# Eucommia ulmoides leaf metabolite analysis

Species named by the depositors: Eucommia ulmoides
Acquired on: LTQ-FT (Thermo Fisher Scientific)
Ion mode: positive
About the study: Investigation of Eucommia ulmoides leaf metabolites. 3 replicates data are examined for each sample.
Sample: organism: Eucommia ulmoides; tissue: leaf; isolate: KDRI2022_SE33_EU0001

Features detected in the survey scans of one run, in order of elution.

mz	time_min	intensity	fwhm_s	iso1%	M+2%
810.417	2.14	1.7e4	13	80	-
810.405	5.05	5.8e4	9	79	-
296.971	5.12	4.7e4	10	-	-
423.955	5.12	4.6e4	6	-	-
280.991	5.12	3.5e4	8	-	-
308.001	5.12	2.5e4	7	-	-
309.998	5.12	1.6e4	6	-	-
280.988	5.15	4.9e4	8	-	-
208.038	5.15	3.9e4	10	-	-
208.036	5.15	3.8e4	10	-	-
265.014	5.15	3.1e4	12	-	-
295.969	5.17	3.0e4	8	-	-
283.026	5.17	1.9e4	15	-	-
265.011	5.20	5.0e4	10	30	50
610.275	5.20	1.8e4	12	-	-
213.018	5.22	5.6e4	7	-	-
213.018	5.22	2.6e4	10	-	-
235.180	5.22	1.9e4	20	-	-
213.015	5.22	1.6e4	10	-	-
376.038	5.26	4.0e4	13	-	-
235.180	5.29	2.9e4	7	-	-
309.998	5.29	2.1e4	5	-	-
378.035	5.32	4.6e4	11	-	-
376.038	5.35	7.4e4	12	-	-
376.029	5.35	1.3e4	14	-	-
1101.697	5.41	2.2e4	7	-	-
249.206	5.41	2.0e4	7	-	-
235.177	5.46	1.6e4	19	-	-
287.156	5.49	1.9e4	11	-	-
1139.654	5.52	5.4e4	16	72	31
287.163	5.52	4.8e4	5	-	-
464.727	5.52	3.2e4	8	-	-
632.650	5.54	4.4e4	6	-	-
548.688	5.54	3.9e4	6	-	-
716.611	5.54	2.9e4	10	-	-
718.609	5.54	2.3e4	8	-	-
884.531	5.54	2.1e4	14	-	-
802.571	5.54	1.9e4	6	-	-
800.570	5.54	1.9e4	15	-	-
287.162	5.57	7.3e4	13	-	-
504.872	5.57	2.2e4	6	-	-
647.237	5.57	2.1e4	17	-	-
710.751	5.57	1.9e4	6	-	-
336.949	5.57	1.8e4	9	-	-
287.160	5.57	1.5e4	10	-	-
309.998	5.57	1.4e4	8	-	-
710.642	5.60	2.1e4	6	-	-
753.635	5.60	1.9e4	8	63	-
542.828	5.60	1.7e4	6	-	-
626.789	5.60	1.3e4	6	-	-
359.739	5.60	1.3e4	8	-	-
840.578	5.65	1.3e4	12	-	-
632.659	5.67	7.3e4	8	-	-
678.665	5.67	6.9e4	8	-	-
800.583	5.67	6.6e4	8	-	-
596.701	5.67	6.0e4	6	-	-
718.619	5.67	5.9e4	6	-	-
510.742	5.67	5.6e4	6	-	-
968.506	5.67	5.3e4	6	-	-
970.503	5.67	4.8e4	11	-	-
802.581	5.67	4.7e4	8	-	-
548.698	5.67	4.1e4	6	-	-
466.734	5.67	3.7e4	6	-	-
630.677	5.67	3.2e4	12	-	-
1138.426	5.67	3.2e4	8	-	-
1020.476	5.67	3.2e4	4	-	-
273.136	5.67	2.5e4	14	-	-
762.627	5.67	2.4e4	6	-	-
846.589	5.67	2.2e4	7	-	-
843.563	5.67	2.2e4	11	-	-
629.675	5.67	2.1e4	11	-	-
672.656	5.67	2.1e4	11	-	-
1136.427	5.67	2.0e4	12	-	-
671.656	5.67	1.8e4	11	-	-
464.721	5.67	1.7e4	6	-	-
884.493	5.67	1.6e4	6	-	-
802.538	5.67	1.4e4	8	-	-
798.596	5.67	1.4e4	14	-	-
799.596	5.67	1.4e4	11	-	-
886.489	5.67	1.3e4	7	-	-
716.586	5.67	1.3e4	11	-	-
886.542	5.70	5.3e4	6	-	-
342.819	5.70	4.8e4	6	-	-
680.663	5.70	4.4e4	8	-	-
1054.465	5.70	4.3e4	9	-	-
1052.467	5.70	4.3e4	8	-	-
634.657	5.70	2.6e4	6	-	-
713.639	5.70	2.4e4	9	-	-
888.541	5.70	1.5e4	6	-	-
714.637	5.72	2.7e4	9	69	37
359.743	5.72	1.9e4	7	-	-
539.576	5.72	1.4e4	14	-	-
313.346	5.72	1.3e4	14	-	-
302.987	5.75	3.0e4	12	-	-
378.805	5.75	1.9e4	12	-	-
546.728	5.77	7.2e4	8	-	-
1046.501	5.77	7.0e4	8	22	100
798.612	5.77	4.8e4	10	-	-
966.537	5.77	3.9e4	11	-	-
759.705	5.77	3.8e4	5	-	-
